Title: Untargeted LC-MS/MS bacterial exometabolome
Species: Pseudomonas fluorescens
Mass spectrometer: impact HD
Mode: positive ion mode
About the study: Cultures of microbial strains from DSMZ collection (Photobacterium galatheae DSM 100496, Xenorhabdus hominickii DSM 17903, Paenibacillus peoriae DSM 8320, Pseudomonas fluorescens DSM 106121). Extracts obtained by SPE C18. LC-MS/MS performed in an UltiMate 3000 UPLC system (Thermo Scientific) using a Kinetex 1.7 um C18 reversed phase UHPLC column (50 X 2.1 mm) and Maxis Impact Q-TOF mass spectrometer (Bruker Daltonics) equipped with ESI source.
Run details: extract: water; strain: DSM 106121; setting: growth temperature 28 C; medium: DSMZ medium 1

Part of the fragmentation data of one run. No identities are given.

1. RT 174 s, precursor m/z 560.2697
main peaks (15-100%): 141.0668 / 169.0666 / 245.0923
other peaks (0-15%): 70.0139 / 120.0415 / 142.0700 / 170.0697 / 217.1093 / 246.0963 / 298.1395 / 316.1512 / 392.1729 / 393.1755 / 489.2306 / 560.2700

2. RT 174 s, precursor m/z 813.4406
main peaks (15-100%): 183.1206 / 211.1186 / 217.0936 / 294.1649 / 312.1770 / 313.1805 / 318.1510 / 496.2726 / 528.2998 / 529.3028 / 597.3240 / 598.3267 / 813.4403
other peaks (0-15%): 187.0420 / 199.0813 / 230.0915 / 244.1081 / 268.1480 / 284.1065 / 286.1225 / 300.1395 / 383.1823 / 387.1753 / 498.2515 / 510.2887 / 530.3074 / 569.3282 / 579.3156

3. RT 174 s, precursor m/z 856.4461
main peaks (15-100%): 284.1070 / 369.2022 / 397.1986 / 496.2717 / 643.3307 / 644.3339 / 856.4497
other peaks (0-15%): 155.0485 / 186.0954 / 214.0933 / 230.0902 / 247.1082 / 285.1104 / 311.1559 / 370.2039 / 398.2016 / 399.2073 / 457.2621 / 468.2790 / 497.2330 / 497.2760 / 582.3222 / 610.3202 / 611.3202 / 625.3216 / 645.3386 / 709.3890 / 710.3931

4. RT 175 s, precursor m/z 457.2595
main peaks (15-100%): 70.0140 / 169.1026 / 181.0686 / 197.1016 / 199.0813 / 209.0669 / 227.0800 / 231.1477
other peaks (0-15%): 72.0302 / 83.9970 / 86.0498 / 102.0112 / 120.0406 / 132.0647 / 170.1060 / 182.0717 / 198.1060 / 200.0841 / 210.0696 / 215.1134 / 228.0822 / 232.1546 / 280.1483 / 308.1445 / 326.1562 / 328.2100 / 329.2128 / 457.2559

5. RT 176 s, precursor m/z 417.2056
main peaks (15-100%): 120.0413 / 127.0485 / 155.0485
other peaks (0-15%): 70.0138 / 86.0492 / 116.0301 / 128.0517 / 156.0517 / 201.0969 / 217.1094 / 263.1202 / 274.1366 / 302.1334

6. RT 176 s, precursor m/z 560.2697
main peaks (15-100%): 141.0670 / 169.0664 / 245.0924
other peaks (0-15%): 70.0140 / 86.0497 / 110.0294 / 120.0413 / 129.0647 / 130.0132 / 136.0390 / 148.0249 / 169.1035 / 170.0686 / 197.1033 / 199.0825 / 201.0955 / 203.0393 / 217.1098 / 227.0804 / 229.0960 / 229.1325 / 246.0966 / 298.1336 / 300.1413 / 316.1525 / 392.1737 / 489.2346 / 560.2713

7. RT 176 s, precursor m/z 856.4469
main peaks (15-100%): 284.1073 / 397.1999 / 496.2723 / 643.3315 / 644.3354 / 856.4487
other peaks (0-15%): 70.0135 / 155.0491 / 186.0958 / 214.0944 / 229.1327 / 230.0908 / 256.1084 / 285.1093 / 300.1399 / 369.2021 / 398.2012 / 399.2133 / 468.2785 / 497.2342 / 497.2763 / 498.2160 / 610.3212 / 611.3085 / 625.3215 / 645.3364 / 709.3921 / 710.3781

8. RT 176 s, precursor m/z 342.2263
main peaks (15-100%): 70.0139 / 86.0495 / 229.1320
other peaks (0-15%): 83.9973 / 98.0153 / 104.9923 / 110.0306 / 116.0300 / 120.0424 / 129.0647 / 181.0681 / 183.1202 / 188.0429 / 211.1192 / 230.1360 / 270.1072

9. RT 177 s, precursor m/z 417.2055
main peaks (15-100%): 120.0415 / 127.0486 / 155.0486
other peaks (0-15%): 70.0139 / 86.0492 / 116.0305 / 121.0451 / 128.0344 / 128.0522 / 143.0840 / 156.0510 / 173.0282 / 201.0967 / 217.1090 / 263.1198 / 274.1377 / 302.1359

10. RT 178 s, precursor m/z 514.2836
main peaks (15-100%): 229.1320
other peaks (0-15%): 70.0135 / 72.0302 / 86.0494 / 159.0442 / 183.1204 / 187.0431 / 230.1349

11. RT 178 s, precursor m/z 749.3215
main peaks (15-100%): 86.0491 / 101.0285 / 102.0102 / 110.0301 / 116.0317 / 230.0909 / 235.0963 / 240.0775 / 244.1079 / 253.1078 / 257.1034 / 282.0916 / 310.0895 / 311.0935 / 413.2314 / 421.1272 / 439.1404 / 440.1434 / 456.1630 / 549.1920 / 567.2049 / 662.8252 / 663.3284 / 695.2686 / 718.3462 / 726.8545 / 746.3727 / 747.3448

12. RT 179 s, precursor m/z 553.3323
main peaks (15-100%): 183.1211 / 211.1194 / 212.0782 / 229.1320 / 309.1311 / 325.1739 / 440.2438 / 553.3336
other peaks (0-15%): 70.0141 / 86.0492 / 87.0085 / 167.0509 / 184.0794 / 195.0500 / 213.0807 / 230.1357 / 239.1177 / 264.1132 / 267.1151 / 307.1611 / 308.1463 / 310.1315 / 326.1616 / 343.1852 / 344.1884 / 423.2180 / 441.2455 / 536.3065

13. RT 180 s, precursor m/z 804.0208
main peaks (15-100%): 83.9972 / 86.0495 / 101.0272 / 110.0292 / 116.0310 / 120.0417 / 121.0438 / 165.0723 / 197.1003 / 230.0897 / 245.0561 / 248.1174 / 253.1089 / 257.1049 / 259.0885 / 276.1152 / 328.1101 / 345.1419 / 443.1203 / 445.1852 / 456.1694 / 474.1943 / 494.3058 / 737.3989 / 771.0331 / 771.3599 / 801.4154 / 804.0216

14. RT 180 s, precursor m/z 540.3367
main peaks (15-100%): 183.1207 / 211.1189 / 308.1825 / 330.1891 / 427.2481 / 428.2508
other peaks (0-15%): 70.0140 / 86.0496 / 98.0161 / 120.0407 / 126.0164 / 167.0873 / 184.1244 / 195.0866 / 212.1227 / 215.1159 / 229.1316 / 233.1279 / 309.1850 / 312.1777 / 326.1938 / 331.1931 / 365.2426 / 393.2758 / 409.2351 / 421.2744 / 429.2519 / 540.3390

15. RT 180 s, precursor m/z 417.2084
main peaks (15-100%): 86.0498 / 120.0409 / 127.0487 / 145.0251 / 155.0487 / 173.0266 / 201.0981
other peaks (0-15%): 70.0145 / 87.0526 / 102.0123 / 110.0297 / 116.0311 / 127.0124 / 128.0531 / 129.0640 / 132.0651 / 143.0828 / 156.0501 / 174.0234 / 183.0848 / 183.1192 / 197.1030 / 217.1088 / 240.1129 / 245.1666 / 258.1262 / 263.1201 / 302.1354

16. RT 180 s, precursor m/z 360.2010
main peaks (15-100%): 86.0493 / 132.0645 / 155.0841 / 183.0834 / 201.0974
other peaks (0-15%): 72.0293 / 83.9979 / 87.0532 / 87.9931 / 104.9922 / 110.0301 / 110.0535 / 120.0418 / 129.0638 / 138.0563 / 141.0680 / 142.0508 / 156.0688 / 163.0423 / 166.0560 / 184.0703 / 197.1006 / 199.0781 / 202.1006 / 203.0228 / 203.1016 / 215.1141 / 229.0965

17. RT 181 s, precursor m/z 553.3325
main peaks (15-100%): 211.1190 / 212.0785 / 229.1322 / 309.1308 / 325.1744 / 440.2433 / 553.3331
other peaks (0-15%): 70.0139 / 86.0496 / 120.0423 / 167.0513 / 183.1206 / 184.0796 / 195.0495 / 213.0821 / 230.1358 / 239.1176 / 264.1139 / 267.1151 / 307.1603 / 308.1451 / 310.1358 / 326.1599 / 343.1858 / 422.2325 / 423.2191 / 441.2474 / 536.3047

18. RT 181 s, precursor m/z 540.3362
main peaks (15-100%): 183.1213 / 211.1190 / 330.1893 / 427.2484 / 428.2509
other peaks (0-15%): 70.0140 / 86.0496 / 98.0161 / 120.0404 / 126.0171 / 167.0860 / 184.1248 / 195.0856 / 212.1224 / 215.1160 / 229.1318 / 233.1271 / 280.1823 / 308.1821 / 312.1779 / 326.1929 / 331.1924 / 409.2353 / 421.2731 / 429.2516 / 540.3393

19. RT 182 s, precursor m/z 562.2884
main peaks (15-100%): 185.0645 / 229.1318
other peaks (0-15%): 70.0140 / 86.0488 / 102.0107 / 104.0097 / 120.0416 / 129.0644 / 130.0496 / 141.0672 / 159.0579 / 169.0675 / 169.1051 / 175.0782 / 183.1227 / 188.0449 / 201.0747 / 201.0975 / 203.0781 / 227.0802 / 230.1350 / 245.0975 / 247.0889 / 263.1206 / 316.1199 / 360.1816 / 364.1709 / 562.2869

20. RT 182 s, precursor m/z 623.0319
main peaks (15-100%): 477.9846 / 540.0040 / 558.0166 / 623.0316
other peaks (0-15%): 289.9256 / 331.9413 / 393.9620 / 413.9666 / 415.9631 / 455.9805 / 457.9772 / 475.9879 / 541.0063 / 559.0143

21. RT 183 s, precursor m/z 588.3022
main peaks (15-100%): 70.0140 / 166.0554 / 169.1030 / 181.0678 / 197.1018 / 209.0663 / 263.1202 / 264.1240 / 326.1573 / 588.3034
other peaks (0-15%): 86.0497 / 120.0412 / 132.0646 / 167.0573 / 170.1061 / 183.0836 / 198.1046 / 199.0816 / 201.0968 / 210.0698 / 227.0804 / 229.0949 / 298.1604 / 308.1447 / 327.1609 / 374.1610 / 375.1646 / 392.1727

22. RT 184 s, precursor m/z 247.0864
main peaks (15-100%): 118.0255 / 130.0275 / 132.0437 / 142.0298 / 144.0459 / 146.0258 / 159.0593 / 170.0288 / 188.0429
other peaks (0-15%): 115.0133 / 117.0173 / 119.0282 / 133.0464 / 143.0357 / 145.0491 / 147.0289 / 158.0517 / 160.0436 / 160.0633 / 169.0461 / 171.0322 / 187.0575 / 189.0459 / 201.0765

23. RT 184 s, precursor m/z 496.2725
main peaks (15-100%): 70.0142 / 120.0423 / 183.0480 / 183.1209 / 238.0970 / 266.0946 / 351.1908 / 352.1921
other peaks (0-15%): 86.0494 / 115.0456 / 121.0447 / 159.0580 / 169.0320 / 184.1231 / 188.0442 / 199.0818 / 201.0769 / 205.0694 / 211.1184 / 227.0800 / 228.0833 / 229.0873 / 247.0899 / 267.0987 / 280.9885 / 328.2095 / 346.1775 / 379.1893

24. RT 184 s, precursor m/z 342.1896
main peaks (15-100%): 72.0297 / 83.9973 / 86.0488 / 104.9907 / 132.0645 / 138.0563 / 163.0424 / 183.0835 / 229.1330
other peaks (0-15%): 70.0148 / 84.0336 / 110.0292 / 114.0134 / 120.0407 / 129.0638 / 130.0266 / 133.0709 / 155.0846 / 169.0413 / 181.0795 / 184.0894 / 191.0563 / 197.1022 / 214.9987 / 248.0350 / 264.0422 / 277.0679 / 284.1119

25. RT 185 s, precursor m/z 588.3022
main peaks (15-100%): 166.0554 / 169.1031 / 181.0681 / 197.1018 / 209.0669 / 263.1201 / 264.1251 / 326.1582 / 477.1896 / 588.3036
other peaks (0-15%): 70.0137 / 86.0494 / 120.0410 / 170.1056 / 198.1048 / 199.0815 / 201.0962 / 211.0831 / 217.1117 / 227.0793 / 229.0951 / 245.0557 / 245.1087 / 327.1606 / 344.1711 / 350.1927 / 374.1595 / 392.1705

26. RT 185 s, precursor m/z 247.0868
main peaks (15-100%): 118.0255 / 130.0276 / 132.0444 / 144.0459 / 146.0255 / 159.0592 / 170.0295 / 188.0425
other peaks (0-15%): 86.0495 / 91.0097 / 115.0147 / 117.0168 / 129.0648 / 131.0324 / 133.0471 / 142.0301 / 143.0357 / 144.0082 / 147.0267 / 154.0418 / 160.0446 / 160.0628 / 169.0468 / 171.0300 / 183.0613 / 184.0425 / 189.0460 / 201.0777

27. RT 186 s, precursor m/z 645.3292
main peaks (15-100%): 86.0496 / 104.0100 / 199.0812 / 209.0674 / 217.1121 / 227.0797 / 340.1198 / 341.1222 / 358.1312 / 425.2152 / 645.3301
other peaks (0-15%): 102.0113 / 120.0403 / 155.0486 / 175.0796 / 181.0683 / 201.0801 / 229.0799 / 244.1090 / 245.1084 / 288.1755 / 342.1168 / 342.1698 / 426.2167 / 453.2100 / 471.2226 / 510.2354 / 627.3225

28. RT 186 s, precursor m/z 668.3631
main peaks (15-100%): 212.0784 / 229.1317 / 440.2422
other peaks (0-15%): 70.0137 / 86.0487 / 120.0416 / 167.0505 / 169.1029 / 183.1199 / 184.0811 / 195.0490 / 197.1023 / 201.0979 / 211.1193 / 213.0806 / 215.1152 / 229.0995 / 230.1383 / 309.1300 / 326.1572 / 326.1923 / 338.1214 / 343.1866 / 423.2178 / 427.2469 / 441.2471 / 556.2959 / 606.2437

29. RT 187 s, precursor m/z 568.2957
main peaks (15-100%): 169.1027 / 197.1016 / 328.2095 / 338.1218
other peaks (0-15%): 70.0140 / 167.0504 / 170.1058 / 195.0490 / 198.1046 / 213.0624 / 227.0794 / 231.1476 / 241.0597 / 255.0776 / 292.1122 / 310.1247 / 320.1093 / 329.2128 / 339.1242 / 409.2001 / 410.2028 / 437.1959

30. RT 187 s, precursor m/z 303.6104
main peaks (15-100%): 83.9966 / 102.0114 / 130.0275 / 157.9803 / 169.1034 / 175.9929 / 184.0580 / 185.0404 / 224.0570 / 241.0270 / 248.0924 / 249.0848 / 266.1087 / 269.0261 / 284.1225 / 287.0387 / 289.0894 / 297.0222
other peaks (0-15%): 86.0491 / 131.0296 / 144.0092 / 223.0180 / 231.1474 / 239.0950 / 257.0922 / 288.0437 / 288.1032 / 301.0556

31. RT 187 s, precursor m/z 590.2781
main peaks (15-100%): 344.1693 / 350.1913 / 477.1904 / 590.2791
other peaks (0-15%): 70.0143 / 86.0497 / 120.0409 / 169.1028 / 197.1024 / 199.0813 / 217.1095 / 227.0799 / 229.0949 / 237.0977 / 245.1051 / 247.1083 / 263.1181 / 326.1556 / 328.2086 / 345.1728 / 351.1972 / 378.1157 / 431.1868 / 465.1648 / 478.1921 / 491.2470 / 493.1561 / 588.3047

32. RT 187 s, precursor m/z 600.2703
main peaks (15-100%): 86.0497 / 102.0116 / 150.0256 / 181.0678 / 197.1023 / 209.0663 / 215.1146 / 243.1133 / 244.1068 / 263.1223 / 338.1216 / 339.1265 / 341.1706 / 423.2169
other peaks (0-15%): 70.0135 / 83.9970 / 120.0411 / 129.0651 / 169.1023 / 191.0556 / 198.1033 / 227.0834 / 245.0945 / 310.1246 / 328.2072 / 342.1733 / 424.2220 / 451.2151

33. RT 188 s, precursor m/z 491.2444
main peaks (15-100%): 70.0141 / 86.0495 / 102.0115 / 110.0293 / 120.0412 / 129.0670 / 166.0553 / 185.0652 / 199.0817 / 201.0970 / 217.1082 / 227.0792 / 229.0950 / 245.1072 / 247.1065 / 344.1690 / 374.1628 / 491.2484
other peaks (0-15%): 83.9969 / 121.0436 / 130.0291 / 144.0135 / 187.0827 / 202.0994 / 211.0825 / 280.9953 / 302.0840 / 345.1731

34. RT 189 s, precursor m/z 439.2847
main peaks (15-100%): 70.0139 / 116.0301 / 183.1205 / 211.1192 / 229.1319
other peaks (0-15%): 86.0495 / 98.0158 / 126.0168 / 183.0838 / 184.1235 / 212.1224 / 230.1366 / 324.2141 / 325.2163 / 326.1934 / 327.1951 / 439.2844

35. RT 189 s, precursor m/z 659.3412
main peaks (15-100%): 141.0667 / 169.0665 / 227.0794 / 344.1693 / 345.1725 / 659.3419
other peaks (0-15%): 70.0137 / 120.0414 / 170.0692 / 199.0811 / 217.1093 / 228.0831 / 229.0950 / 245.1066 / 247.1073 / 298.1388 / 316.1511 / 317.1553 / 326.1571 / 346.1730 / 374.1612 / 413.2096 / 491.2457 / 492.2494 / 542.2578 / 588.3024

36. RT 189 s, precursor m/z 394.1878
main peaks (15-100%): 120.0414 / 201.0972 / 235.0858
other peaks (0-15%): 86.0496 / 87.0534 / 121.0446 / 130.0268 / 141.0647 / 144.0105 / 148.9885 / 149.0253 / 166.0527 / 183.0842 / 189.0742 / 218.0555 / 236.0868

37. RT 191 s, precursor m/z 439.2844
main peaks (15-100%): 116.0305 / 183.1205 / 211.1192 / 229.1320
other peaks (0-15%): 70.0139 / 86.0492 / 98.0163 / 126.0176 / 183.0851 / 184.1239 / 212.1230 / 230.1337 / 255.1493 / 324.2147 / 326.1940 / 439.2868

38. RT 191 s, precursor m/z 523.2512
main peaks (15-100%): 70.0142 / 116.0301 / 120.0416 / 136.0396 / 217.1094 / 233.1066 / 245.1067 / 261.1041 / 263.1195 / 360.1810 / 408.1829 / 523.2526
other peaks (0-15%): 86.0486 / 98.0160 / 121.0462 / 137.0437 / 155.0481 / 197.1011 / 218.1113 / 219.1170 / 234.1102 / 235.0831 / 246.1116 / 262.1063 / 264.1218 / 361.1853 / 409.1944 / 426.1943

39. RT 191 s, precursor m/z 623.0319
main peaks (15-100%): 475.9875 / 477.9834 / 540.0035 / 558.0135 / 623.0321
other peaks (0-15%): 331.9400 / 351.9472 / 393.9601 / 413.9683 / 415.9635 / 455.9807 / 541.0058

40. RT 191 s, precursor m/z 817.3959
main peaks (15-100%): 129.0659 / 213.1007 / 226.0960 / 229.1302 / 259.0715 / 353.1312 / 468.2423 / 482.1824 / 580.1650 / 581.3266 / 629.2404 / 630.2468 / 680.4021 / 727.2195 / 728.2253 / 808.4927
other peaks (0-15%): 147.0410 / 148.0268 / 186.0959 / 201.0620 / 228.1466 / 230.0911 / 277.0881 / 339.1877 / 360.1805 / 508.2749 / 681.4042 / 728.3155

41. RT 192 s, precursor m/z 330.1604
main peaks (15-100%): 104.9910 / 120.0416 / 141.0666 / 149.0259 / 169.0663 / 217.1091 / 245.1074 / 298.1382
other peaks (0-15%): 70.0144 / 72.0310 / 83.9954 / 102.0112 / 110.0333 / 118.0466 / 121.0441 / 144.1060 / 150.0276 / 170.0693 / 183.0845 / 194.9738 / 199.0910 / 212.9852 / 227.0866 / 246.1109 / 251.9543 / 270.1434 / 299.1397 / 316.1499

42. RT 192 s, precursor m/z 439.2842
main peaks (15-100%): 70.0138 / 86.0496 / 116.0301 / 183.1207 / 211.1191 / 229.1321
other peaks (0-15%): 98.0159 / 120.0405 / 126.0155 / 129.0665 / 169.1032 / 183.0837 / 184.1237 / 197.1031 / 212.1206 / 215.1153 / 230.1354 / 324.2153 / 325.2156 / 326.1942 / 327.1974 / 439.2858

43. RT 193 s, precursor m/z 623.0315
main peaks (15-100%): 477.9842 / 540.0026 / 558.0137 / 623.0322
other peaks (0-15%): 289.9265 / 331.9410 / 351.9474 / 393.9605 / 413.9691 / 415.9642 / 455.9825 / 457.9774 / 475.9882 / 541.0067 / 559.0157

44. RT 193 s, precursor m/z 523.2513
main peaks (15-100%): 70.0145 / 116.0305 / 120.0415 / 136.0389 / 217.1085 / 233.1057 / 235.0848 / 245.1058 / 261.1048 / 262.1079 / 263.1178 / 408.1827 / 523.2556
other peaks (0-15%): 86.0495 / 129.0640 / 137.0399 / 155.0494 / 171.0467 / 197.0994 / 218.1105 / 229.1316 / 234.1074 / 243.1121 / 263.0839 / 264.1173 / 326.1931 / 349.1323 / 360.1815

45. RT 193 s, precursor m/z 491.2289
main peaks (15-100%): 70.0144 / 86.0491 / 104.0106 / 116.0299 / 120.0416 / 129.0641 / 201.0811 / 217.1100 / 218.1143 / 229.0780 / 229.1306 / 245.1076 / 263.1198 / 344.1704 / 360.1801 / 376.1578 / 380.1181
other peaks (0-15%): 121.0431 / 130.0275 / 132.0661 / 159.0577 / 181.0689 / 187.0796 / 230.0796 / 231.0761 / 246.1096 / 361.1842 / 377.1615

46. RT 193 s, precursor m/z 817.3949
main peaks (15-100%): 86.0497 / 129.0654 / 132.0646 / 186.0954 / 217.0900 / 229.1319 / 244.1059 / 482.1851 / 629.2396 / 727.2203 / 728.2231
other peaks (0-15%): 116.0308 / 120.0414 / 148.0250 / 155.0478 / 169.1041 / 187.0799 / 199.0462 / 213.0974 / 215.0947 / 245.0969 / 259.0726 / 461.2328 / 495.2192 / 582.3311 / 809.4902 / 814.4258 / 815.4016

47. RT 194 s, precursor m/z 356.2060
main peaks (15-100%): 83.9968 / 86.0496 / 129.0280 / 132.0650 / 197.1017
other peaks (0-15%): 87.0539 / 110.0294 / 120.0410 / 129.0639 / 130.0299 / 141.0300 / 152.0733 / 159.9899 / 163.0432 / 169.1025 / 198.1054 / 228.0558 / 239.0022

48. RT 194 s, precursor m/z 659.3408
main peaks (15-100%): 120.0415 / 141.0677 / 169.0666 / 227.0800 / 344.1690 / 659.3412
other peaks (0-15%): 70.0134 / 86.0494 / 156.0456 / 170.0694 / 183.1209 / 197.1044 / 199.0816 / 200.0889 / 217.1114 / 229.0952 / 229.1319 / 245.1043 / 247.1071 / 298.1394 / 316.1506 / 326.1571 / 345.1710 / 413.2099 / 491.2464 / 492.2537 / 542.2608 / 588.3036

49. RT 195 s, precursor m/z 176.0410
main peaks (15-100%): 130.0275
other peaks (0-15%): 98.9307 / 103.0108 / 104.0146 / 116.9450 / 117.0173 / 128.0116 / 131.0299 / 134.9595 / 152.9729

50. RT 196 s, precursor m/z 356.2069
main peaks (15-100%): 83.9966 / 86.0495 / 129.0279 / 132.0654 / 197.1018
other peaks (0-15%): 70.0147 / 84.0326 / 87.0535 / 110.0314 / 130.0285 / 133.0679 / 155.0249 / 159.0432 / 159.9889 / 169.0629 / 197.0458 / 198.1050 / 211.0050 / 213.0215 / 232.0048 / 239.0066 / 241.0240 / 261.9988 / 272.0475 / 276.0354 / 292.9671 / 316.0466 / 342.0451

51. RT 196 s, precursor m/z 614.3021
main peaks (15-100%): 83.9969 / 86.0491 / 102.0118 / 120.0413 / 132.0654 / 197.1011 / 225.1002 / 229.1310 / 231.0753 / 241.0623 / 243.1126 / 244.1116 / 259.0739 / 354.1545
other peaks (0-15%): 104.0096 / 129.0644 / 148.0228 / 169.1037 / 198.1044 / 213.0628 / 215.1140 / 261.1247 / 263.1201 / 326.1555 / 355.1568 / 372.1624 / 437.2005 / 483.2030
